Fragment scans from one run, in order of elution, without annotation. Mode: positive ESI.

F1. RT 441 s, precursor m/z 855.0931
409.2578   4.8%
416.2654   5.5%
435.2793   5.2%
455.2923   4.6%
467.3007   7.8%
493.3262   6.0%
513.0090   6.7%
525.3422   4.7%
554.3705   4.9%
583.3943   4.8%
724.2477   5.3%
757.5131   4.7%
815.5670   4.9%
815.7981   11.4%
816.0541   10.7%
816.2976   6.9%
837.0677   4.6%
837.8306   5.0%
840.8345   5.2%
841.3293   5.7%
852.0807   11.7%
852.3347   19.6%
852.5780   29.1%
852.8347   19.3%
853.0787   13.1%
853.3218   13.0%
853.5776   13.3%
855.0924   100.0%

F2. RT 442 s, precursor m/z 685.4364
123.0156   0.6%
172.9577   0.6%
175.0136   0.5%
176.0451   0.6%
186.9781   0.6%
200.9270   0.6%
209.9308   0.5%
214.9501   1.2%
228.9681   0.9%
519.2620   1.8%
520.2551   0.5%
665.9471   1.5%
685.4373   100.0%

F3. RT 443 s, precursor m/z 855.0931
172.9610   6.9%
313.1902   6.0%
467.2989   4.7%
496.3247   6.2%
513.0133   4.9%
525.3497   5.3%
705.9727   5.1%
795.5408   4.9%
808.7958   4.7%
816.0483   6.4%
835.5571   4.8%
837.5621   4.7%
840.0793   6.7%
840.5814   5.4%
841.3133   9.0%
841.5713   16.2%
842.0850   4.8%
842.3110   4.6%
851.3405   4.9%
852.0735   8.6%
852.3328   12.7%
852.5799   24.3%
852.8306   19.2%
853.0698   8.3%
853.3275   6.7%
853.4748   6.0%
853.5699   8.2%
855.0923   100.0%

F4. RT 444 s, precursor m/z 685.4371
104.9652   0.6%
186.9765   0.9%
214.9512   1.0%
228.9671   0.7%
268.9898   0.6%
519.2555   2.4%
683.4635   0.7%
683.5472   0.6%
685.4370   100.0%

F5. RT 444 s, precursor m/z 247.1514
107.0336   11.5%
124.0608   100.0%
125.0636   8.5%
148.0637   21.9%
165.0897   4.4%

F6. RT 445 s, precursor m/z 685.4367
104.9646   1.4%
172.9582   1.3%
175.0149   0.6%
184.8671   0.9%
186.9776   1.1%
214.9476   0.6%
230.9215   0.7%
240.9556   0.9%
519.2590   1.5%
666.4460   0.6%
666.7107   1.0%
685.4367   100.0%

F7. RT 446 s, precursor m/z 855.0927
99.0492   4.9%
104.9627   4.1%
215.1273   4.0%
228.9676   5.5%
254.9657   4.2%
435.2813   6.6%
493.6564   4.6%
512.6724   6.8%
554.8659   4.6%
724.2284   4.6%
795.5402   4.9%
808.5445   7.2%
815.8033   5.4%
816.0574   5.3%
816.3096   4.2%
819.5528   4.6%
840.5751   4.4%
841.3234   4.2%
841.5587   5.3%
852.0810   10.4%
852.3296   13.8%
852.5770   12.7%
852.8334   19.3%
853.0734   13.3%
853.3210   13.0%
853.4630   5.5%
853.5777   5.3%
855.0944   100.0%

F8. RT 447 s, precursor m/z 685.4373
104.9658   1.5%
172.9569   1.0%
184.8706   0.8%
186.9722   0.6%
214.9544   0.9%
228.9658   0.6%
240.9528   0.6%
519.2566   2.3%
520.2612   0.9%
663.3355   0.6%
683.4644   0.6%
685.4369   100.0%

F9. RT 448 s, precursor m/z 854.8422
254.9672   5.0%
273.1676   5.4%
473.9719   6.9%
493.6639   4.7%
532.3575   5.0%
554.3685   5.0%
612.4189   5.2%
641.4263   5.9%
699.9823   5.5%
728.5077   4.7%
808.3105   6.6%
816.3080   5.2%
819.5535   7.7%
837.5672   5.8%
840.3274   10.3%
840.5649   6.0%
841.3171   8.5%
841.5856   6.3%
851.5462   5.0%
851.7641   4.7%
852.0954   15.4%
852.1890   5.7%
852.3262   28.5%
852.5797   23.3%
852.8315   15.0%
853.0769   15.1%
853.3276   11.5%
854.8402   100.0%

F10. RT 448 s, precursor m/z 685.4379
104.9636   0.8%
172.9592   1.1%
176.0425   0.6%
184.8700   0.8%
186.9751   0.7%
214.9524   0.8%
228.9666   0.6%
519.2605   2.2%
683.4385   0.6%
685.4375   100.0%

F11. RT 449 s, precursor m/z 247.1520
83.0274   4.3%
107.0328   5.6%
124.0613   100.0%
148.0639   22.3%
165.0925   11.0%

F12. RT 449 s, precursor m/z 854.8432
435.2839   5.8%
474.3115   8.6%
493.6568   6.1%
496.3336   5.9%
532.3483   7.3%
571.0463   6.3%
641.4367   8.6%
786.5344   9.3%
805.2866   5.8%
808.0529   8.5%
815.7993   7.9%
816.2950   6.1%
819.0583   6.9%
819.8065   6.3%
840.0903   7.5%
840.3466   11.9%
840.5779   11.6%
841.0764   7.3%
841.5701   8.6%
841.8186   9.1%
851.5823   11.9%
852.0709   15.5%
852.3282   24.8%
852.5831   25.5%
852.8312   26.2%
853.0845   25.2%
853.3228   7.6%
854.8444   100.0%

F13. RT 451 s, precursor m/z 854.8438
454.9670   6.2%
512.6727   5.3%
554.8649   4.9%
670.4560   6.4%
699.4768   5.4%
768.5196   4.9%
782.7839   5.0%
794.0375   6.8%
804.7817   5.9%
809.0477   6.7%
815.5436   5.5%
815.7981   7.9%
816.0582   9.3%
819.3107   5.2%
840.3289   4.9%
841.0667   6.2%
841.5765   7.6%
841.8152   5.7%
842.0651   5.9%
851.5381   4.9%
851.5864   7.0%
852.0803   13.5%
852.3322   12.6%
852.5767   26.0%
852.8239   22.3%
853.0802   12.1%
853.3190   8.6%
854.8431   100.0%

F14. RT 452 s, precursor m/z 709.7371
186.9756   2.9%
254.9687   3.9%
268.9810   2.5%
397.1633   3.3%
409.2584   2.7%
435.2831   2.3%
438.2781   2.3%
496.3280   3.8%
551.3265   2.9%
554.3655   5.1%
554.8752   2.6%
583.8951   3.7%
607.3918   6.2%
641.4335   3.3%
663.4545   8.8%
666.2000   3.8%
666.4579   2.6%
680.4713   3.2%
691.9683   4.6%
695.2225   5.8%
695.4688   2.7%
695.7308   2.8%
706.2315   4.4%
706.4834   4.6%
706.7370   4.5%
707.1619   2.5%
707.4896   4.2%
709.7361   100.0%

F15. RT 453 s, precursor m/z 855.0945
415.9334   5.4%
454.9665   6.7%
473.9755   5.6%
493.3216   5.5%
670.4521   5.3%
808.5558   5.3%
815.5606   9.9%
815.7980   6.3%
816.0582   7.6%
816.5513   5.5%
831.5655   6.4%
837.3262   7.6%
837.5710   8.2%
840.3286   5.5%
840.5837   5.4%
841.5779   6.9%
841.8098   7.8%
851.5668   5.1%
851.8388   6.7%
852.0868   25.1%
852.3359   20.5%
852.5790   25.9%
852.8234   23.9%
853.0828   21.2%
853.3196   7.8%
853.4825   5.4%
853.5805   15.0%
855.0942   100.0%

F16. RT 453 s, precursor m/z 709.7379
104.9643   3.1%
172.9597   5.4%
214.9501   3.0%
228.9664   2.9%
240.9480   2.8%
254.9676   3.3%
380.2456   4.1%
438.7832   2.7%
525.3471   4.7%
525.8492   3.8%
551.3240   6.5%
554.3652   3.3%
607.3900   6.8%
612.4162   2.8%
641.4321   4.9%
663.4550   8.9%
664.4637   2.6%
691.4733   5.1%
691.7191   4.1%
694.9620   3.0%
695.2271   3.7%
695.4780   3.7%
705.9791   3.1%
706.2247   2.9%
706.4753   5.9%
707.2701   2.9%
707.4642   3.3%
709.7349   100.0%

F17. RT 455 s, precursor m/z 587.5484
64.9454   0.6%
90.9488   0.6%
104.9636   1.4%
158.9420   0.6%
172.9588   1.1%
176.0451   1.1%
184.8691   0.7%
186.9765   0.9%
519.2582   13.7%
520.2626   3.8%
521.2655   1.0%
587.5481   100.0%

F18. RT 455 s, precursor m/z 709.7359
172.9598   3.2%
200.9364   2.6%
371.2365   2.5%
380.2417   3.8%
409.2565   3.3%
438.2831   2.7%
473.9745   2.9%
496.3317   4.4%
525.3434   2.6%
551.3266   5.1%
552.3378   2.5%
607.3845   5.6%
663.4537   4.3%
666.7021   2.4%
691.4662   2.9%
691.7206   2.7%
691.9662   3.1%
694.7168   2.3%
695.2191   3.4%
695.4862   2.6%
700.4772   3.3%
706.2413   3.5%
706.4810   3.9%
706.7306   2.5%
707.0746   2.9%
707.2692   2.8%
707.4848   2.6%
709.7359   100.0%

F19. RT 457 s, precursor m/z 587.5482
104.9654   2.2%
156.9622   0.8%
172.9599   1.4%
175.0097   0.8%
176.0440   1.6%
184.8683   1.3%
186.9757   1.0%
214.9543   1.1%
219.0434   0.8%
240.9488   0.8%
254.9692   0.7%
519.2605   15.6%
520.2615   6.1%
521.2659   0.7%
585.5330   1.4%
587.5475   100.0%

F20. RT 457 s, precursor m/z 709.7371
172.9550   3.0%
186.9766   3.4%
214.9513   2.8%
228.9668   3.0%
240.9500   3.8%
254.9662   3.3%
380.2379   2.9%
409.2568   4.0%
416.2676   2.8%
438.2846   2.8%
467.2944   2.9%
496.2729   2.8%
496.3251   4.1%
551.3264   4.9%
554.3674   3.6%
607.3922   6.4%
612.4092   3.4%
641.4362   2.6%
663.4573   8.7%
664.4638   3.4%
691.4769   5.1%
691.7163   7.2%
695.4780   5.0%
706.2280   3.9%
706.4825   9.4%
706.7255   4.0%
707.4957   3.7%
709.7367   100.0%

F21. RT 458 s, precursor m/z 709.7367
176.0450   2.3%
240.9525   2.4%
254.9728   2.8%
380.2362   2.5%
389.2531   3.1%
415.9276   2.6%
438.2906   3.7%
467.2995   3.3%
496.3443   3.0%
496.8330   2.3%
525.3477   3.3%
551.3248   6.3%
607.3876   4.3%
612.4065   2.6%
663.4549   7.5%
664.4570   3.2%
666.2031   2.5%
670.4547   2.4%
679.4631   2.4%
680.7081   2.4%
691.9783   3.7%
694.9729   3.3%
695.2288   4.9%
695.4745   3.6%
706.2377   6.4%
706.4772   3.9%
707.4840   3.4%
709.7370   100.0%

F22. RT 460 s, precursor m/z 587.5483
64.9427   1.3%
90.9457   1.0%
104.9645   2.1%
107.9388   1.1%
172.9573   1.8%
175.0137   1.3%
176.0480   1.2%
184.8678   2.3%
186.9749   2.4%
226.9388   0.9%
228.9690   1.0%
254.9672   1.5%
268.9837   1.0%
289.1368   0.9%
299.1141   1.0%
514.4602   0.9%
519.2574   19.9%
520.2600   6.9%
521.2633   1.2%
585.3243   1.1%
585.4814   1.1%
585.5367   1.1%
587.5485   100.0%

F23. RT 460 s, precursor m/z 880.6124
438.7785   2.9%
641.4397   3.1%
685.4276   2.6%
724.4938   2.7%
728.9991   2.8%
827.0627   2.7%
841.0826   3.0%
841.3275   3.0%
841.5721   3.9%
841.8154   3.4%
842.0670   4.5%
863.3383   4.5%
863.8351   3.2%
865.5969   2.7%
866.5937   3.7%
866.8511   2.5%
867.0978   2.7%
867.3351   2.8%
869.1063   2.9%
869.3514   3.4%
869.5947   6.0%
877.6021   6.5%
877.8425   6.9%
878.0947   6.8%
878.3474   8.4%
878.5900   3.8%
878.8379   4.2%
880.6129   100.0%

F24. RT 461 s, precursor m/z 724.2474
685.4385   100.0%
686.4406   35.0%
687.4399   7.0%
709.4885   8.6%
709.7373   11.8%
709.9883   16.0%
710.2363   7.8%
724.2478   52.9%

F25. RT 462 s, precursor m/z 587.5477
104.9644   4.4%
128.9298   1.5%
132.9636   1.7%
184.8708   1.6%
186.9758   3.4%
214.9491   1.4%
519.2612   28.3%
520.2653   9.2%
521.2610   1.5%
585.4734   1.3%
587.5480   100.0%

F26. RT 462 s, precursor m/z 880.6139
214.9505   2.7%
228.9658   2.3%
240.9493   2.9%
496.3274   2.9%
554.8756   2.2%
724.2612   2.6%
786.5487   2.5%
819.2994   2.2%
834.8095   2.4%
841.3301   2.9%
854.5869   2.9%
859.8367   2.3%
863.0846   2.3%
863.3460   4.4%
863.5862   4.5%
866.0912   2.8%
867.1063   2.8%
867.3427   2.5%
869.0946   3.3%
869.3533   4.6%
869.6105   2.9%
877.8514   7.0%
878.0938   7.3%
878.3450   6.8%
878.5944   3.1%
878.8409   4.8%
879.0844   2.3%
880.6130   100.0%

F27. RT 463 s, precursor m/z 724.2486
685.4387   100.0%
686.4435   35.5%
687.4409   7.7%
709.4868   10.3%
709.7377   13.6%
709.9877   12.4%
710.2405   5.6%
724.2478   67.6%

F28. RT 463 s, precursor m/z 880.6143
172.9585   3.2%
186.1045   3.5%
240.9495   2.8%
378.9708   3.9%
438.2852   5.2%
467.3115   3.0%
554.3704   3.0%
767.7811   2.9%
840.3380   4.2%
841.3170   3.1%
841.8156   4.2%
844.5759   2.8%
846.5740   2.8%
863.0753   3.9%
863.3226   2.8%
865.8513   3.1%
866.0869   3.6%
867.0949   2.8%
867.3379   3.0%
869.3616   4.1%
869.8588   2.9%
877.8392   5.2%
878.0959   7.4%
878.3407   5.4%
878.5892   6.1%
878.8368   3.0%
879.0820   4.6%
880.6139   100.0%

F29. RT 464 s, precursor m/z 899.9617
240.9483   7.9%
409.2616   4.2%
525.8558   3.4%
583.8882   3.6%
612.4116   4.3%
699.9781   3.4%
841.5810   3.8%
854.5900   14.5%
854.8411   11.9%
855.0958   22.6%
855.3442   10.2%
855.5962   10.5%
856.3422   3.8%
869.6149   4.4%
880.2810   23.7%
880.3508   3.4%
880.6125   48.3%
880.8585   5.4%
880.9484   20.4%
881.1204   3.3%
881.2839   22.4%
881.6122   4.7%
883.8743   6.0%
884.1176   6.4%
884.3665   5.1%
885.3495   4.3%
896.6066   4.1%
899.9600   100.0%

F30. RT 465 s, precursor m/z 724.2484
685.4377   100.0%
686.4412   37.7%
687.4463   5.2%
709.4871   9.6%
709.7332   12.2%
709.9816   10.5%
710.2375   7.0%
724.2454   64.2%

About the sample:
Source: Paenibacillus
Mass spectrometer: impact HD
Material: bacterial culture extract
Time: 48 h
Treatment: coffee extract
Medium: Nutrient Broth
Project: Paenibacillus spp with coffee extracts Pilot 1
